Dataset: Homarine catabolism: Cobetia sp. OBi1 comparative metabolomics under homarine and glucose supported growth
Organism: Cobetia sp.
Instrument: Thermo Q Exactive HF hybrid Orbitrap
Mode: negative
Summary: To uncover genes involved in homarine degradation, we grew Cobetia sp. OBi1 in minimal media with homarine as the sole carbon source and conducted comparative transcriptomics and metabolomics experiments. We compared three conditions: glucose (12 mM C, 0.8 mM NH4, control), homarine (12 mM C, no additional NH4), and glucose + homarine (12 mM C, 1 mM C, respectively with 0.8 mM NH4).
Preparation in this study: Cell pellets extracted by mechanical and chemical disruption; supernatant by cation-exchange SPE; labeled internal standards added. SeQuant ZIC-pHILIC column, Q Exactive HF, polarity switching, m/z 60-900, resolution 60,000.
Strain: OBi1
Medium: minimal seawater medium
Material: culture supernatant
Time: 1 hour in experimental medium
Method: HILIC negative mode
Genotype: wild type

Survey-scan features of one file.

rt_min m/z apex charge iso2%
15.29 225.089 1.3e5 - -
15.29 168.961 6.1e4 - -
15.30 61.998 2.1e5 - -
15.32 61.036 8.1e4 - -
15.35 115.003 7.1e4 - -
15.36 122.967 8.6e4 - -
15.36 298.914 7.0e4 - -
15.38 61.009 1.5e5 - -
15.40 293.176 6.5e4 - -
15.43 61.017 8.4e4 - -
15.46 238.095 1.2e5 - -
15.47 284.268 8.8e4 - -
15.51 198.954 1.3e5 - -
15.51 76.987 9.4e4 - -
15.51 178.062 8.0e4 - -
15.51 166.957 6.5e4 - -
15.51 104.024 6.4e4 - -
15.52 94.004 1.4e5 - -
15.54 66.009 4.3e5 - -
15.54 175.062 3.4e5 - -
15.54 162.067 3.4e5 - -
15.54 90.009 3.1e5 - -
15.54 186.078 3.0e5 - -
15.54 146.035 1.5e5 - -
15.54 228.089 1.2e5 - -
15.54 200.094 1.1e5 - -
15.54 146.054 1.1e5 - -
15.54 174.067 9.6e4 - -
15.54 158.046 9.4e4 - -
15.54 188.057 8.9e4 - -
15.54 108.039 8.7e4 - -
15.54 135.030 8.6e4 - -
15.54 225.089 8.3e4 - -
15.54 160.062 7.9e4 - -
15.54 164.082 7.8e4 - -
15.54 149.054 7.0e4 - -
15.54 174.078 6.7e4 - -
15.54 110.024 6.5e4 - -
15.54 112.039 6.1e4 - -
15.55 109.941 1.9e5 - -
15.55 237.124 7.4e4 - -
15.55 156.056 6.1e4 - -
15.62 298.914 6.8e4 - -
15.63 74.993 4.9e5 - -
15.65 101.035 8.4e4 - -
15.65 203.093 7.0e4 - -
15.66 111.936 9.6e4 - -
15.66 314.887 8.4e4 - -
15.66 144.975 7.8e4 - -
15.68 102.055 1.0e5 - -
15.68 98.035 6.9e4 - -
15.70 249.970 7.2e4 - -
15.71 61.036 9.9e4 - -
15.71 99.008 6.5e4 - -
15.73 227.128 9.2e4 - -
15.74 127.039 7.3e4 - -
15.74 135.067 6.5e4 - -
15.76 152.983 6.8e4 - -
15.77 259.074 6.5e4 - -
15.81 136.948 1.1e5 - -
15.84 110.024 8.2e4 - -
15.84 174.078 8.1e4 - -
15.84 147.030 7.1e4 - -
15.85 135.030 9.4e4 - -
15.87 132.983 7.4e4 - -
15.87 71.013 6.3e4 - -
15.89 115.014 8.1e4 - -
15.90 146.024 6.5e4 - -
15.92 66.009 4.5e5 - -
15.92 157.051 4.4e5 - -
15.92 110.035 3.4e5 - -
15.92 65.997 3.1e5 - -
15.92 76.987 2.5e5 - -
15.92 121.040 2.4e5 - -
15.92 69.008 2.3e5 - -
15.92 164.046 1.4e5 - -
15.92 134.071 1.4e5 - -
15.92 76.003 1.4e5 - -
15.92 120.019 1.2e5 - -
15.92 94.004 1.0e5 - -
15.92 188.057 9.9e4 - -
15.92 151.062 9.4e4 - -
15.92 151.051 9.0e4 - -
15.92 230.105 7.8e4 - -
15.92 116.034 7.7e4 - -
15.93 130.040 4.3e5 - -
15.93 107.043 3.5e5 - -
15.93 159.067 3.3e5 - -
15.93 107.024 3.2e5 - -
15.93 111.055 2.9e5 - -
15.93 108.019 2.6e5 - -
15.93 125.035 2.3e5 - -
15.93 111.019 1.8e5 - -
15.93 96.056 1.5e5 - -
15.93 127.050 1.2e5 - -
15.93 150.030 1.2e5 - -
15.93 193.073 1.1e5 - -
15.93 203.093 1.0e5 - -
15.93 200.058 9.7e4 - -
15.93 178.062 9.6e4 - -
15.93 61.027 8.8e4 - -
15.93 141.066 8.7e4 - -
15.93 108.039 8.5e4 - -
15.93 160.062 8.0e4 - -
15.93 191.057 7.5e4 - -
15.93 174.078 7.5e4 - -
15.93 135.035 6.8e4 - -
15.93 141.030 6.3e4 - -
15.95 227.129 1.0e5 - -
15.95 61.003 9.8e4 - -
15.95 134.985 6.9e4 - -
15.96 147.067 2.3e5 - -
15.96 104.024 9.3e4 - -
15.96 156.056 8.8e4 - -
15.96 168.961 8.0e4 - -
15.98 84.019 1.2e5 - -
15.98 259.074 8.6e4 - -
15.98 159.011 8.0e4 - -
16.00 202.073 2.2e5 - -
16.00 140.046 1.1e5 - -
16.00 142.040 9.5e4 - -
16.00 222.915 9.5e4 - -
16.00 179.057 8.9e4 - -
16.06 194.952 9.0e4 - -
16.07 314.887 9.2e4 - -
16.07 61.027 9.0e4 - -
16.09 122.035 4.7e5 - -
16.09 175.062 3.4e5 - -
16.09 90.009 2.9e5 - -
16.09 121.040 2.2e5 - -
16.09 178.062 9.2e4 - -
16.09 180.077 7.3e4 - -
16.09 88.039 6.1e4 - -
16.11 118.040 5.0e5 - -
16.11 130.040 4.7e5 - -
16.11 173.083 1.6e5 - -
16.11 139.050 1.2e5 - -
16.11 146.055 1.0e5 - -
16.11 205.073 1.0e5 - -
16.11 156.056 9.8e4 - -
16.11 107.037 9.5e4 - -
16.11 191.057 9.4e4 - -
16.11 94.994 7.6e4 - -
16.11 135.030 7.6e4 - -
16.11 219.089 7.4e4 - -
16.11 158.035 7.3e4 - -
16.12 185.010 7.1e4 - -
16.14 92.032 6.6e4 - -
16.15 165.019 3.7e5 - -
16.17 135.056 1.4e5 - -
16.17 76.003 1.2e5 - -
16.17 191.093 1.2e5 - -
16.17 227.132 1.0e5 - -
16.17 143.071 8.9e4 - -
16.17 177.041 8.9e4 - -
16.17 124.039 7.1e4 - -
16.18 74.993 5.1e5 - -
16.18 171.067 4.5e5 - -
16.18 157.051 4.3e5 - -
16.18 162.067 2.7e5 - -
16.18 121.040 2.0e5 - -
16.18 146.072 1.8e5 - -
16.18 160.051 1.7e5 - -
16.18 119.024 1.7e5 - -
16.18 161.046 1.6e5 - -
16.18 225.089 1.3e5 - -
16.18 210.078 1.3e5 - -
16.18 184.062 1.3e5 - -
16.18 200.094 1.2e5 - -
16.18 228.089 1.0e5 - -
16.18 325.185 8.9e4 - -
16.18 117.928 8.6e4 - -
16.18 158.072 6.7e4 - -
16.20 99.008 6.0e4 - -
16.22 61.001 2.1e5 - -
16.22 146.024 6.3e4 - -
16.25 188.094 7.5e4 - -
16.25 112.985 6.2e4 - -
16.26 160.062 7.7e4 - -
16.28 65.997 2.6e5 - -
16.28 76.987 1.2e5 - -
16.28 193.073 1.1e5 - -
16.28 119.061 1.1e5 - -
16.28 98.035 9.4e4 - -
16.28 116.034 6.6e4 - -
16.28 96.984 6.5e4 - -
16.28 204.089 6.0e4 - -
16.31 93.019 1.2e5 - -
16.31 101.035 8.9e4 - -
16.31 144.975 7.6e4 - -
16.31 151.062 6.9e4 - -
16.32 210.059 4.5e5 - -
16.32 211.279 1.5e5 - -
16.32 212.876 1.5e5 - -
16.32 68.024 6.7e4 - -
16.34 129.091 1.4e5 - -
16.34 61.017 1.4e5 - -
16.34 82.960 9.4e4 - -
16.36 115.039 2.1e5 - -
16.37 157.011 1.7e5 - -
16.39 118.008 3.8e5 - -
16.39 235.122 7.4e4 - -
16.39 71.013 6.5e4 - -
16.40 183.067 1.2e5 - -
16.40 142.040 7.7e4 - -
16.43 92.049 3.4e5 - -
16.45 96.969 1.2e5 - -
16.45 164.082 1.0e5 - -
16.45 93.020 9.6e4 - -
16.45 147.030 7.5e4 - -
16.46 91.021 1.6e5 - -
16.46 152.983 7.9e4 - -
16.48 129.091 1.2e5 - -
16.48 115.003 8.6e4 - -
16.50 212.132 1.0e5 - -
16.51 225.089 1.1e5 - -
16.51 174.078 9.8e4 - -
16.51 154.947 9.1e4 - -
16.53 191.093 6.2e4 - -
16.54 122.035 5.1e5 - -
16.54 76.003 1.5e5 - -
16.54 160.062 1.5e5 - -
16.54 140.046 1.3e5 - -
16.54 84.019 1.2e5 - -
16.54 227.130 1.2e5 - -
16.54 138.030 1.2e5 - -
16.54 104.024 1.1e5 - -
16.54 135.030 9.9e4 - -
16.54 133.059 9.6e4 - -
16.54 107.037 9.3e4 - -
16.54 122.967 7.9e4 - -
16.61 61.017 9.8e4 - -
16.61 135.035 6.9e4 - -
16.62 311.169 1.0e5 - -
16.64 237.125 1.0e5 - -
16.64 154.971 7.8e4 - -
16.65 212.019 1.0e5 - -
16.67 66.009 3.7e5 - -
16.67 157.011 1.4e5 - -
16.67 135.067 8.1e4 - -
16.68 102.055 1.1e5 - -
16.68 61.036 8.9e4 - -
16.70 61.027 9.6e4 - -
16.71 314.887 9.2e4 - -
16.71 143.071 6.6e4 - -
16.73 165.078 9.9e4 - -
16.73 107.037 8.6e4 - -
16.75 120.019 9.4e4 - -
16.75 79.029 8.0e4 - -
16.75 147.030 7.4e4 - -
16.75 156.056 6.1e4 - -
16.76 212.133 9.6e4 - -
16.76 188.057 8.5e4 - -
16.76 119.061 7.1e4 - -
16.76 146.055 6.6e4 - -
16.78 166.062 1.6e5 - -
16.78 191.057 1.2e5 - -
16.78 101.035 8.9e4 - -
16.78 84.027 8.8e4 - -
16.79 209.009 8.7e4 - -
16.79 293.176 7.1e4 - -
16.81 112.039 6.3e4 - -
16.82 243.100 7.9e4 - -
16.82 155.036 6.2e4 - -
16.84 193.073 1.0e5 - -
16.84 227.130 9.3e4 - -
16.84 225.089 8.2e4 - -
16.86 196.976 1.3e5 - -
16.86 174.067 1.0e5 - -
16.86 196.062 6.5e4 - -
16.89 61.008 1.1e5 - -
16.89 71.013 8.4e4 - -
16.89 107.037 8.3e4 - -
16.89 112.985 6.7e4 - -
16.92 157.011 1.5e5 - -
16.93 61.998 2.2e5 - -
16.93 166.957 6.1e4 - -
16.95 250.948 2.8e5 - -
16.96 101.023 1.7e5 - -
16.98 215.082 6.4e4 - -
17.01 111.936 1.2e5 - -
17.01 193.073 1.1e5 - -
17.03 127.014 6.1e4 - -
17.04 61.009 1.1e5 - -
17.06 206.163 9.2e4 - -
17.07 139.937 1.7e5 - -
17.07 89.013 1.1e5 - -
17.07 200.057 7.4e4 - -
17.11 157.011 1.6e5 - -
17.11 159.011 9.4e4 - -
17.11 61.027 8.1e4 - -
17.12 101.035 8.0e4 - -
17.12 68.024 6.3e4 - -
17.15 61.115 2.8e5 - -
17.15 211.279 1.6e5 - -
17.15 212.876 1.5e5 - -
17.15 154.971 8.6e4 - -
17.17 154.061 8.6e4 - -
17.17 93.019 7.6e4 - -
17.17 259.074 6.3e4 - -
17.18 158.016 9.8e4 - -
17.22 270.992 1.2e5 - -
17.22 246.930 7.5e4 - -
17.22 232.084 6.3e4 - -
17.23 134.035 5.0e5 - -
17.23 171.067 4.8e5 - -
17.23 121.051 4.7e5 - -
17.23 157.051 4.3e5 - -
17.23 133.051 3.8e5 - -
17.23 90.009 3.6e5 - -
17.23 61.001 3.5e5 - -
17.23 107.043 3.4e5 - -
17.23 162.067 3.2e5 - -
17.23 93.008 2.7e5 - -
17.23 189.078 2.7e5 - -
17.23 144.056 2.7e5 - -
17.23 109.941 2.3e5 - -
17.23 198.078 2.2e5 - -
17.23 116.024 2.1e5 - -
17.23 133.040 2.0e5 - -
17.23 146.035 1.9e5 - -
17.23 161.083 1.6e5 - -
17.23 200.094 1.3e5 - -
17.23 119.060 1.1e5 - -
17.23 212.132 1.0e5 - -
17.23 227.132 1.0e5 - -
17.23 237.125 9.9e4 - -
17.23 174.067 9.7e4 - -
17.23 135.067 8.9e4 - -
17.23 185.083 8.2e4 - -
17.25 110.035 4.8e5 - -
17.25 107.024 3.8e5 - -
17.25 124.051 3.5e5 - -
17.25 108.019 3.4e5 - -
17.25 111.055 3.3e5 - -
17.25 125.035 2.7e5 - -
17.25 67.029 2.6e5 - -
17.25 76.003 1.9e5 - -
17.25 71.013 9.7e4 - -
17.25 102.055 9.5e4 - -
17.25 176.046 6.3e4 - -
17.26 225.004 2.4e5 - -
17.26 185.010 8.3e4 - -
17.26 99.008 6.6e4 - -
17.26 82.960 6.2e4 - -
17.29 61.017 1.5e5 - -
17.31 215.083 7.0e4 - -
17.34 157.086 8.0e4 - -
17.36 76.990 1.1e5 - -
17.36 188.057 8.9e4 - -
17.37 328.926 2.5e5 - -
17.37 168.961 9.8e4 - -
17.37 188.954 8.2e4 - -
17.39 203.093 1.4e5 - -
17.39 191.093 1.1e5 - -
17.39 158.035 6.6e4 - -
17.40 137.046 1.2e5 - -
17.40 151.062 1.1e5 - -
17.40 246.930 1.1e5 - -
17.42 136.948 8.1e4 - -
17.46 112.039 7.7e4 - -
17.48 107.037 8.4e4 - -
17.48 259.074 8.0e4 - -
17.48 73.016 7.2e4 - -
17.48 185.010 6.7e4 - -
17.48 293.176 6.4e4 - -
17.50 61.009 1.2e5 - -
17.50 200.094 8.9e4 - -
17.50 61.036 7.2e4 - -
17.51 171.138 1.3e5 - -
17.51 161.083 8.7e4 - -
17.51 158.072 6.7e4 - -
17.51 154.971 6.3e4 - -
17.51 141.030 6.3e4 - -
17.53 243.100 8.0e4 - -
17.53 200.057 7.6e4 - -
17.54 94.004 1.0e5 - -
17.57 61.017 9.5e4 - -
17.59 61.001 3.4e5 - -
17.59 135.019 7.0e4 - -
17.61 284.268 7.5e4 - -
17.61 262.908 7.0e4 - -
17.62 159.067 4.1e5 - -
17.62 161.046 2.5e5 - -
17.62 152.046 2.2e5 - -
17.62 76.987 1.7e5 - -
17.62 188.057 1.5e5 - -
17.62 160.062 1.2e5 - -
17.62 110.024 9.9e4 - -
17.62 132.019 9.0e4 - -
17.62 199.062 7.6e4 - -
17.62 176.046 7.1e4 - -
17.62 227.135 7.0e4 - -
17.62 169.051 6.6e4 - -
17.64 69.008 2.1e5 - -
17.64 61.027 1.1e5 - -
17.64 205.073 9.9e4 - -
17.64 211.279 9.5e4 - -
17.64 185.010 7.1e4 - -
17.68 193.073 1.2e5 - -
